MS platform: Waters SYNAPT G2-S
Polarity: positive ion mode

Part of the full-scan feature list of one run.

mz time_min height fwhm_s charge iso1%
270.2791 0.16 4.8e2 6 - -
367.3347 0.17 5.0e2 7 - -
232.0610 0.17 4.9e2 9 - -
181.1081 0.21 4.9e2 9 - -
116.9758 0.23 4.6e2 7 - -
125.9642 0.31 2.2e3 6 - -
124.9646 0.31 1.2e3 4 - -
113.9639 0.33 1.7e4 11 - -
226.8721 0.33 8.9e3 6 - -
137.9642 0.33 8.5e3 8 - -
307.0963 0.33 8.4e3 7 - -
254.8679 0.33 7.3e3 8 - -
225.8653 0.33 6.7e3 8 - -
441.8011 0.33 5.8e3 6 - -
180.8680 0.33 5.7e3 6 - -
399.1220 0.33 5.5e3 7 - -
398.8428 0.33 4.0e3 4 - -
109.9695 0.33 3.8e3 8 - -
93.9746 0.33 3.6e3 7 - -
122.9643 0.33 3.4e3 11 - -
139.9881 0.33 3.1e3 11 - -
383.1277 0.33 3.1e3 9 - -
272.8781 0.33 3.1e3 6 - -
427.1170 0.33 2.9e3 9 - -
267.8991 0.33 2.7e3 6 - -
197.8930 0.33 2.6e3 6 - -
112.9670 0.33 2.5e3 11 - -
221.8944 0.33 2.4e3 5 - -
426.8373 0.33 2.3e3 5 - -
96.9379 0.33 2.3e3 8 - -
615.4522 0.36 1.1e4 9 2 51
593.4400 0.36 8.3e3 8 2 56
637.4664 0.36 8.3e3 10 2 64
119.0858 0.36 8.1e3 8 - -
230.8900 0.36 6.7e3 8 - -
652.4097 0.36 6.2e3 9 1 66
177.1122 0.36 5.9e3 11 - -
521.3299 0.36 5.9e3 8 2 41
565.3553 0.36 5.6e3 10 2 46
549.4137 0.36 5.4e3 9 2 56
623.4506 0.36 5.2e3 8 2 56
98.9615 0.36 5.1e3 11 - -
645.4638 0.36 4.5e3 9 2 62
246.8619 0.36 4.4e3 5 - -
595.3726 0.36 4.4e3 8 - -
601.4376 0.36 4.3e3 10 2 64
682.4205 0.36 4.1e3 7 1 63
543.3390 0.36 4.1e3 9 2 58
952.5753 0.36 3.8e3 8 1 53
587.3645 0.36 3.7e3 8 2 62
920.5544 0.36 3.6e3 8 - -
240.8879 0.36 3.5e3 5 - -
557.4115 0.36 3.5e3 7 2 54
540.9016 0.36 3.5e3 9 2 60
667.4773 0.36 3.4e3 9 2 73
725.5175 0.36 3.4e3 10 2 63
573.3570 0.36 3.2e3 8 2 54
760.5765 0.36 3.1e3 8 - -
505.3869 0.36 3.0e3 9 - -
584.4731 0.36 2.9e3 10 - -
584.9268 0.36 2.8e3 9 2 87
229.8926 0.36 2.8e3 6 - -
400.1673 0.36 2.7e3 7 - -
192.9400 0.36 2.6e3 15 - -
250.1775 0.36 2.5e3 11 - -
557.3460 0.36 2.5e3 10 - -
499.3126 0.36 2.4e3 9 - -
776.4700 0.36 2.4e3 7 - -
658.5085 0.36 2.4e3 10 - -
772.4672 0.36 2.3e3 9 - -
601.3715 0.36 2.3e3 9 - -
576.4829 0.36 2.3e3 10 - -
702.5345 0.36 2.3e3 7 - -
579.3549 0.36 2.2e3 7 - -
243.1509 0.36 2.2e3 7 - -
283.2631 0.36 2.1e3 11 - -
474.8621 0.36 2.1e3 9 - -
609.8796 0.36 2.1e3 9 - -
828.6024 0.36 2.1e3 10 - -
513.3857 0.36 2.0e3 6 - -
628.3828 0.36 2.0e3 9 - -
810.5550 0.36 2.0e3 7 - -
491.3048 0.36 1.9e3 8 - -
527.2086 0.36 1.7e3 9 - -
620.4355 0.36 1.7e3 8 - -
372.2429 0.38 8.2e4 7 1 29
236.1108 0.38 5.1e4 7 1 19
228.2684 0.38 4.8e4 6 1 18
324.2429 0.38 4.1e4 7 1 24
256.2998 0.38 3.4e4 7 1 20
332.1657 0.38 2.8e4 8 1 23
358.2274 0.38 2.7e4 7 1 27
453.1666 0.38 2.6e4 8 1 31
176.0900 0.38 2.4e4 8 1 14
752.5865 0.38 2.3e4 9 1 49
708.5603 0.38 2.3e4 9 1 44
149.0234 0.38 2.3e4 8 - -
227.2003 0.38 2.2e4 9 1 18
288.2895 0.38 1.9e4 7 1 19
437.1923 0.38 1.8e4 8 1 26
796.6126 0.38 1.7e4 9 1 54
415.2109 0.38 1.7e4 8 1 26
313.2733 0.38 1.6e4 9 1 19
244.2633 0.38 1.4e4 7 1 16
316.3208 0.38 1.3e4 8 1 21
284.3309 0.38 1.3e4 8 1 25
616.4602 0.38 1.2e4 8 1 39
194.1005 0.38 1.2e4 8 - -
660.4867 0.38 1.2e4 8 1 35
572.4345 0.38 1.1e4 8 1 32
840.6383 0.38 1.1e4 9 1 57
570.4199 0.38 1.1e4 8 - -
704.5128 0.38 1.0e4 8 1 43
571.4256 0.38 1.0e4 9 2 42
608.3864 0.38 9.9e3 10 - -
530.2328 0.38 9.8e3 8 1 47
520.3317 0.38 9.7e3 9 - -
614.4461 0.38 9.6e3 8 - -
659.4783 0.38 9.4e3 9 2 52
526.3936 0.38 9.2e3 8 - -
296.2115 0.38 9.1e3 7 1 30
564.3581 0.38 9.1e3 8 - -
415.2529 0.38 8.9e3 8 1 26
528.4087 0.38 8.6e3 8 1 31
476.3055 0.38 8.5e3 8 1 35
381.2967 0.38 8.5e3 8 1 29
251.1298 0.38 8.3e3 8 - -
358.9795 0.38 8.2e3 8 - -
430.3876 0.38 8.1e3 9 1 29
459.2794 0.38 8.0e3 8 - -
428.3721 0.38 7.9e3 8 - -
402.3568 0.38 7.8e3 8 1 27
371.2269 0.38 7.8e3 8 - -
133.0861 0.38 7.5e3 8 - -
503.3056 0.38 7.4e3 8 1 29
348.1398 0.38 7.3e3 7 - -
658.4723 0.38 7.1e3 8 - -
703.5037 0.38 7.1e3 8 2 50
295.1940 0.38 6.7e3 7 - -
884.6646 0.38 6.7e3 9 1 61
527.3985 0.38 6.7e3 8 2 33
804.4871 0.38 6.5e3 9 1 60
848.5132 0.38 6.4e3 8 1 58
748.5391 0.38 6.4e3 8 1 39
432.2796 0.38 6.4e3 8 - -
254.1216 0.38 6.3e3 7 - -
892.5403 0.38 6.2e3 9 1 61
272.2946 0.38 6.2e3 8 - -
681.4929 0.38 5.9e3 10 2 70
123.0555 0.38 5.9e3 8 - -
609.3824 0.38 5.9e3 10 - -
760.4612 0.38 5.8e3 8 1 52
97.9689 0.38 5.7e3 10 - -
722.5040 0.38 5.6e3 8 1 52
547.3305 0.38 5.6e3 9 1 51
788.4764 0.38 5.5e3 8 1 34
130.1592 0.38 5.5e3 6 - -
484.3827 0.38 5.4e3 8 - -
360.9774 0.38 5.4e3 8 - -
327.2009 0.38 5.4e3 8 - -
380.2238 0.38 5.1e3 7 - -
744.4503 0.38 5.1e3 8 - -
105.0701 0.38 5.1e3 9 - -
347.1847 0.38 5.0e3 8 - -
516.2421 0.38 5.0e3 8 1 51
339.1979 0.38 5.0e3 8 - -
832.5029 0.38 5.0e3 8 1 63
311.1668 0.38 5.0e3 7 - -
716.4346 0.38 4.9e3 8 1 52
482.3671 0.38 4.7e3 8 - -
349.1836 0.38 4.7e3 7 - -
487.3234 0.38 4.7e3 7 - -
702.4988 0.38 4.6e3 8 - -
591.3569 0.38 4.6e3 9 1 55
678.4771 0.38 4.6e3 8 - -
936.5664 0.38 4.6e3 8 1 59
634.4506 0.38 4.6e3 8 - -
245.0783 0.38 4.6e3 6 - -
352.1935 0.38 4.5e3 7 - -
437.2346 0.38 4.5e3 8 - -
481.2605 0.38 4.5e3 7 - -
590.4248 0.38 4.4e3 7 - -
443.2667 0.38 4.3e3 8 - -
395.2059 0.38 4.3e3 9 - -
164.1281 0.38 4.3e3 6 - -
700.4247 0.38 4.2e3 8 - -
325.2275 0.38 4.2e3 9 - -
411.3612 0.38 4.2e3 9 - -
546.3985 0.38 4.2e3 8 - -
332.3308 0.38 4.2e3 8 - -
531.3501 0.38 4.1e3 7 - -
696.4359 0.38 4.1e3 9 1 60
193.0607 0.38 4.0e3 7 - -
639.3973 0.38 4.0e3 8 - -
204.0847 0.38 4.0e3 8 - -
505.1822 0.38 3.9e3 9 - -
261.1306 0.38 3.9e3 7 - -
569.3128 0.38 3.9e3 8 - -
321.3146 0.38 3.9e3 9 - -
106.0290 0.38 3.9e3 7 - -
864.5235 0.38 3.9e3 8 - -
876.5275 0.38 3.9e3 8 1 52
89.0598 0.38 3.9e3 8 - -
368.4244 0.38 3.8e3 9 - -
839.2867 0.38 3.7e3 8 1 45
635.3826 0.38 3.7e3 9 1 63
772.6121 0.38 3.7e3 8 - -
758.5576 0.38 3.7e3 7 - -
525.2868 0.38 3.7e3 8 - -
980.5910 0.38 3.7e3 8 1 55
729.4913 0.38 3.6e3 5 - -
792.5649 0.38 3.5e3 9 - -
415.0412 0.38 3.5e3 8 - -
928.6907 0.38 3.5e3 9 1 58
672.4097 0.38 3.5e3 8 1 59
908.5495 0.38 3.5e3 8 - -
656.3977 0.38 3.5e3 9 - -
579.4248 0.38 3.4e3 10 2 67
483.3733 0.38 3.4e3 8 - -
638.3939 0.38 3.4e3 8 - -
766.5296 0.38 3.4e3 7 - -
344.2119 0.38 3.4e3 6 - -
388.2529 0.38 3.3e3 9 - -
344.3517 0.38 3.3e3 8 - -
217.1043 0.38 3.3e3 8 - -
740.4616 0.38 3.2e3 8 - -
518.8876 0.38 3.2e3 9 2 65
489.2087 0.38 3.2e3 11 - -
747.5305 0.38 3.2e3 10 - -
689.4895 0.38 3.1e3 8 2 65
816.6386 0.38 3.1e3 10 - -
744.5816 0.38 3.1e3 9 - -
621.2748 0.38 3.0e3 5 - -
746.5246 0.38 3.0e3 8 - -
460.2702 0.38 3.0e3 6 - -
666.6011 0.38 3.0e3 8 - -
726.4462 0.38 2.9e3 10 - -
606.9405 0.38 2.9e3 8 - -
121.0287 0.38 2.9e3 9 - -
266.1484 0.38 2.9e3 7 - -
820.4970 0.38 2.9e3 9 - -
440.2112 0.38 2.9e3 7 - -
562.9148 0.38 2.9e3 9 2 69
621.4167 0.38 2.8e3 7 - -
550.3421 0.38 2.8e3 9 - -
904.6911 0.38 2.8e3 8 - -
100.9572 0.38 2.8e3 10 - -
441.3190 0.38 2.8e3 9 - -
617.3832 0.38 2.8e3 8 - -
535.3981 0.38 2.7e3 9 - -
594.3676 0.38 2.7e3 8 - -
505.3113 0.38 2.7e3 9 - -
597.4159 0.38 2.7e3 7 - -
209.1192 0.38 2.7e3 6 - -
679.4079 0.38 2.7e3 10 - -
640.5860 0.38 2.6e3 10 - -
631.3914 0.38 2.6e3 9 - -
496.3394 0.38 2.6e3 6 - -
549.3370 0.38 2.6e3 6 - -
513.3188 0.38 2.6e3 6 - -
1024.6187 0.38 2.6e3 8 - -
285.0939 0.38 2.6e3 10 - -
437.1718 0.38 2.6e3 7 - -
716.5482 0.38 2.5e3 9 - -
613.3398 0.38 2.5e3 6 - -
535.3320 0.38 2.5e3 9 - -
641.4428 0.38 2.5e3 10 - -
728.4441 0.38 2.5e3 9 - -
570.4558 0.38 2.5e3 7 - -
612.3694 0.38 2.5e3 9 - -
363.1595 0.38 2.5e3 6 - -
628.4977 0.38 2.5e3 7 - -
283.1751 0.38 2.4e3 7 - -
996.6037 0.38 2.4e3 9 - -
672.5223 0.38 2.4e3 8 - -
614.4818 0.38 2.4e3 7 - -
502.3729 0.38 2.3e3 9 - -
509.3677 0.38 2.3e3 9 - -
399.2704 0.38 2.3e3 10 - -
770.4725 0.38 2.3e3 9 - -
832.6335 0.38 2.3e3 9 - -
265.2526 0.38 2.2e3 16 - -
700.5553 0.38 2.2e3 8 - -
788.6067 0.38 2.2e3 11 - -
529.3300 0.38 2.2e3 7 - -
628.9526 0.38 2.2e3 10 - -
496.8753 0.38 2.2e3 10 2 80
730.5668 0.38 2.1e3 7 - -
310.3100 0.38 2.1e3 10 - -
665.3956 0.38 2.1e3 10 - -
360.3226 0.38 2.1e3 9 - -
964.5799 0.38 2.0e3 6 - -
656.5291 0.38 2.0e3 5 - -
595.9170 0.38 2.0e3 11 - -
650.9683 0.38 2.0e3 9 - -
131.9301 0.38 2.0e3 10 - -
784.5758 0.38 2.0e3 10 - -
533.3150 0.38 1.9e3 5 - -
342.2381 0.38 1.9e3 7 - -
284.2948 0.38 1.9e3 14 - -
711.5022 0.38 1.8e3 8 - -
265.1637 0.38 1.8e3 8 - -
504.8085 0.38 1.8e3 8 - -
409.3450 0.38 1.7e3 5 - -
338.3412 0.40 3.8e4 9 1 25
341.3047 0.40 3.4e4 9 1 24
269.0990 0.40 2.1e4 10 1 22
664.5343 0.40 1.7e4 9 1 43
309.2785 0.40 1.4e4 10 1 26
625.4634 0.40 9.4e3 8 1 47
299.2941 0.40 8.4e3 5 1 27
669.4897 0.40 8.0e3 8 1 57
620.5083 0.40 8.0e3 10 1 40
271.2628 0.40 7.2e3 7 - -
323.2253 0.40 6.9e3 8 - -
713.5155 0.40 6.2e3 8 1 36
393.2090 0.40 5.5e3 7 - -
445.3667 0.40 5.3e3 9 - -
714.5284 0.40 5.2e3 6 - -
443.2968 0.40 4.6e3 7 - -
305.1566 0.40 4.5e3 7 - -
429.3736 0.40 4.3e3 9 - -
757.5423 0.40 4.1e3 8 - -
353.2658 0.40 4.1e3 7 - -
575.3757 0.40 3.9e3 8 - -
427.3562 0.40 3.8e3 9 - -
221.1383 0.40 3.5e3 9 - -
436.1650 0.40 3.5e3 9 - -
685.4674 0.40 3.4e3 5 - -
422.1441 0.40 3.4e3 13 - -
580.3135 0.40 3.2e3 9 - -
823.3132 0.40 3.2e3 11 - -
836.5906 0.40 3.2e3 8 - -
860.6648 0.40 3.2e3 8 - -
647.4115 0.40 3.2e3 5 - -
191.1086 0.40 3.1e3 9 - -
599.4309 0.40 3.1e3 8 - -
728.5860 0.40 2.7e3 6 - -
553.3911 0.40 2.7e3 8 - -
163.0391 0.40 2.7e3 4 - -
617.9316 0.40 2.5e3 8 - -
621.3681 0.40 2.5e3 9 - -
379.7027 0.40 2.4e3 6 - -
773.5155 0.40 2.3e3 6 - -
395.3659 0.40 2.3e3 10 - -
727.4497 0.40 2.3e3 8 - -
371.7164 0.40 2.3e3 8 - -
637.3035 0.40 2.3e3 9 - -
784.4889 0.40 2.2e3 10 - -
661.9575 0.40 2.2e3 6 2 93
449.1555 0.40 2.2e3 9 - -
948.7158 0.40 2.1e3 7 - -
577.3423 0.40 2.0e3 6 - -
551.8915 0.40 2.0e3 5 - -
733.5155 0.40 1.9e3 10 - -
684.5599 0.40 1.5e3 8 - -
607.3900 0.41 8.2e3 12 - -
581.4375 0.41 6.9e3 9 1 39
311.2936 0.41 3.7e3 10 - -
408.1280 0.41 3.4e3 10 - -
801.5687 0.41 3.4e3 9 - -
551.3277 0.41 3.1e3 7 - -
537.4103 0.41 2.9e3 6 - -
369.3499 0.41 2.7e3 19 - -
668.6157 0.41 2.6e3 14 - -
397.3811 0.41 2.6e3 6 - -
463.1709 0.41 2.5e3 10 - -
694.6319 0.41 2.4e3 11 - -
351.2005 0.41 2.2e3 9 - -
723.4352 0.41 2.1e3 4 - -
608.3451 0.41 2.0e3 4 - -
351.1296 0.41 2.0e3 9 - -
692.6166 0.41 1.9e3 10 - -
467.3563 0.41 1.8e3 9 - -
663.4523 0.43 3.7e4 12 1 51
701.4080 0.43 1.7e4 13 1 44
685.4342 0.43 1.4e4 12 1 47
378.1400 0.43 2.1e3 9 - -
406.1715 0.45 5.7e3 14 1 28
392.1558 0.47 6.7e3 11 - -
420.1872 0.47 3.0e3 15 - -
365.1439 0.47 1.9e3 11 - -
955.5700 0.47 1.5e3 4 - -
371.1625 0.48 1.7e3 11 - -
647.4602 0.48 1.2e3 15 - -
519.1418 0.48 1.1e3 16 - -
181.1446 0.54 1.7e3 14 - -
209.1898 0.54 1.2e3 5 - -
166.0974 0.54 1.1e3 9 - -
421.1908 0.54 1.1e3 12 - -
193.1080 0.54 9.0e2 7 - -
156.1497 0.54 8.3e2 9 - -
180.1495 0.54 7.8e2 7 - -
108.0559 0.54 7.0e2 13 - -
247.1673 0.54 6.8e2 7 - -
179.1289 0.55 2.6e3 18 - -
72.0811 0.55 1.2e3 12 - -
168.1128 0.55 8.4e2 6 - -
176.1180 0.55 7.8e2 7 - -
113.0909 0.55 7.7e2 6 - -
